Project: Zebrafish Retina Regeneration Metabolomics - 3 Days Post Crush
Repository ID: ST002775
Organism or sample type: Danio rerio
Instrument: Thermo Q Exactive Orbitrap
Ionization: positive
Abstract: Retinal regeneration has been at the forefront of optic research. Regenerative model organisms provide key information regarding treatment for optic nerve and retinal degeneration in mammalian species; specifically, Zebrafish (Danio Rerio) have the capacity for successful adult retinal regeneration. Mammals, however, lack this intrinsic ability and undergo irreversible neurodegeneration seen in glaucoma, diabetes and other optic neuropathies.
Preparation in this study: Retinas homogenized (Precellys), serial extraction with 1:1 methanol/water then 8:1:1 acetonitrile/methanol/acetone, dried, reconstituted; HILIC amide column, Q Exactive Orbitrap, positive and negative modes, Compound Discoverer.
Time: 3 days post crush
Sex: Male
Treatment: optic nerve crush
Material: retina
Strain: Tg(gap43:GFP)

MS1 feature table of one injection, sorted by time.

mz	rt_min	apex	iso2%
520.332	1.06	7.9e5	-
460.253	1.06	7.1e5	-
127.050	1.06	6.5e5	-
105.954	1.06	4.8e5	-
83.017	1.06	4.4e5	-
564.358	1.06	3.9e5	-
87.719	1.06	3.7e5	-
244.263	1.06	2.5e5	-
178.946	1.06	2.0e5	-
301.166	1.07	9.3e5	-
101.004	1.07	4.4e5	-
309.109	1.07	2.6e5	-
87.725	1.07	2.6e5	-
123.079	1.09	1.6e6	-
349.072	1.09	1.4e6	-
103.956	1.09	1.1e6	-
110.071	1.09	3.6e5	-
290.157	1.09	3.5e5	-
113.035	1.09	3.4e5	-
121.966	1.11	8.8e5	-
390.098	1.11	5.8e5	-
635.214	1.11	4.8e5	67
789.476	1.11	3.6e5	-
392.096	1.11	3.5e5	-
330.199	1.11	2.8e5	-
79.040	1.13	1.4e6	-
79.031	1.13	1.2e6	-
351.070	1.13	7.2e5	-
79.012	1.13	7.1e5	-
123.964	1.13	3.5e5	-
79.046	1.13	2.3e5	-
287.115	1.13	2.1e5	-
233.174	1.13	1.5e5	-
789.494	1.16	4.2e5	-
79.418	1.16	2.7e5	-
90.092	1.16	2.2e5	-
303.145	1.18	1.9e6	-
159.039	1.18	1.7e5	-
81.045	1.20	1.3e6	-
214.121	1.20	1.0e6	-
330.227	1.20	2.9e5	-
120.048	1.21	6.8e5	-
349.633	1.21	3.9e5	-
235.169	1.21	2.6e5	-
155.070	1.21	2.5e5	-
173.107	1.21	2.1e5	-
81.044	1.23	1.9e6	-
287.136	1.23	1.1e6	-
349.639	1.23	3.4e5	-
150.055	1.25	9.4e5	-
110.071	1.25	5.6e5	-
123.079	1.27	2.5e6	-
71.787	1.27	1.6e6	-
394.109	1.27	4.5e5	-
72.038	1.27	2.8e5	-
149.977	1.27	2.1e5	-
87.717	1.27	2.1e5	-
284.294	1.27	1.5e5	-
416.227	1.28	6.5e5	-
197.209	1.28	3.3e5	-
165.112	1.28	1.8e5	-
81.026	1.30	1.4e6	-
214.121	1.30	1.3e6	-
299.150	1.30	5.5e5	-
87.719	1.30	3.8e5	-
287.163	1.32	1.8e6	-
287.139	1.32	1.8e6	-
178.086	1.32	1.2e6	-
287.134	1.32	9.8e5	-
144.175	1.32	2.0e5	-
79.046	1.32	1.5e5	-
81.044	1.34	1.7e6	-
388.241	1.34	3.8e5	-
123.075	1.35	4.6e5	-
290.158	1.35	4.0e5	-
87.719	1.35	2.9e5	-
287.216	1.35	2.8e5	-
284.178	1.35	2.6e5	-
69.045	1.35	1.5e5	-
286.142	1.37	3.2e5	-
212.201	1.37	1.6e5	-
196.206	1.39	1.7e6	-
108.081	1.39	1.2e6	-
150.055	1.41	3.3e6	-
182.190	1.41	1.9e6	-
81.044	1.41	1.3e6	-
138.055	1.41	4.3e5	-
287.104	1.41	2.7e5	-
287.221	1.41	2.1e5	-
124.097	1.42	1.5e5	-
282.191	1.44	8.4e5	-
789.500	1.44	2.2e5	-
284.237	1.44	1.8e5	-
84.081	1.46	1.7e6	-
133.076	1.46	1.4e6	-
228.232	1.46	8.6e5	-
287.177	1.46	2.4e5	-
406.187	1.48	8.5e5	-
317.160	1.48	8.2e5	-
273.134	1.48	6.3e5	-
79.040	1.48	2.5e5	-
179.064	1.48	1.8e5	-
340.227	1.48	1.6e5	-
116.032	1.49	1.6e6	-
192.065	1.49	2.1e5	-
327.201	1.49	2.0e5	-
282.119	1.49	1.9e5	-
287.184	1.49	1.8e5	-
250.093	1.51	4.9e5	-
358.258	1.51	3.1e5	-
472.342	1.51	2.1e5	-
367.165	1.51	1.8e5	-
225.123	1.51	1.8e5	-
169.076	1.53	9.8e5	-
81.045	1.53	6.8e5	-
135.080	1.53	1.8e5	-
295.093	1.55	1.1e6	-
266.125	1.55	3.7e5	-
149.074	1.55	2.5e5	-
317.075	1.55	1.9e5	-
298.096	1.56	3.6e5	-
126.101	1.56	2.2e5	-
127.050	1.56	2.1e5	-
86.061	1.56	1.7e5	-
318.164	1.56	1.5e5	-
289.157	1.58	2.7e6	-
165.048	1.58	2.0e5	-
287.129	1.58	1.7e5	-
81.045	1.60	6.0e5	-
242.117	1.60	3.4e5	-
214.117	1.62	5.2e5	-
287.100	1.62	1.7e5	-
151.058	1.63	6.1e5	-
172.106	1.63	2.6e5	-
126.066	1.63	2.2e5	-
287.182	1.63	1.6e5	-
81.045	1.65	1.9e6	-
147.092	1.67	1.6e6	-
150.128	1.69	1.9e6	-
100.076	1.69	8.2e5	-
252.109	1.69	7.3e5	-
168.102	1.69	5.3e5	-
432.280	1.69	1.9e5	-
188.074	1.69	1.7e5	-
290.160	1.69	1.5e5	-
428.373	1.69	1.5e5	-
287.143	1.72	1.4e6	-
168.111	1.72	1.7e5	-
375.129	1.72	1.6e5	-
285.134	1.74	1.2e6	-
149.117	1.74	4.0e5	-
426.357	1.74	2.7e5	-
180.102	1.76	3.2e6	-
122.099	1.76	1.8e5	-
120.081	1.77	9.2e5	-
139.054	1.77	4.0e5	-
188.164	1.77	2.3e5	-
272.185	1.79	1.8e6	-
322.076	1.79	1.5e5	-
180.088	1.81	1.4e6	-
139.050	1.81	4.1e5	-
181.105	1.81	3.1e5	-
190.071	1.81	1.9e5	-
244.227	1.81	1.9e5	-
204.123	1.81	1.7e5	-
128.028	1.81	1.6e5	-
245.099	1.81	1.5e5	-
208.133	1.83	5.9e5	-
212.053	1.83	1.5e5	-
158.081	1.84	4.5e5	-
136.105	1.84	1.9e5	-
193.097	1.86	1.1e6	-
247.042	1.86	3.4e5	-
79.026	1.86	2.9e5	-
138.122	1.86	2.4e5	-
268.144	1.86	2.0e5	-
79.018	1.86	1.8e5	-
185.082	1.88	2.5e6	-
100.076	1.88	1.1e6	-
116.071	1.88	5.4e5	-
239.089	1.88	2.3e5	-
183.092	1.88	1.6e5	-
79.040	1.89	2.4e5	-
237.051	1.89	2.3e5	-
79.026	1.89	2.2e5	-
228.102	1.89	2.2e5	-
155.081	1.89	1.5e5	-
174.058	1.91	2.7e5	-
119.051	1.91	1.6e5	-
223.117	1.91	1.6e5	-
214.073	1.93	1.5e6	30
157.067	1.93	8.8e5	-
144.065	1.93	6.4e5	-
338.341	1.93	4.4e5	-
149.117	1.93	3.9e5	-
400.342	1.93	2.8e5	-
79.003	1.93	1.8e5	-
319.043	1.93	1.7e5	-
174.081	1.93	1.5e5	-
192.091	1.95	1.4e6	-
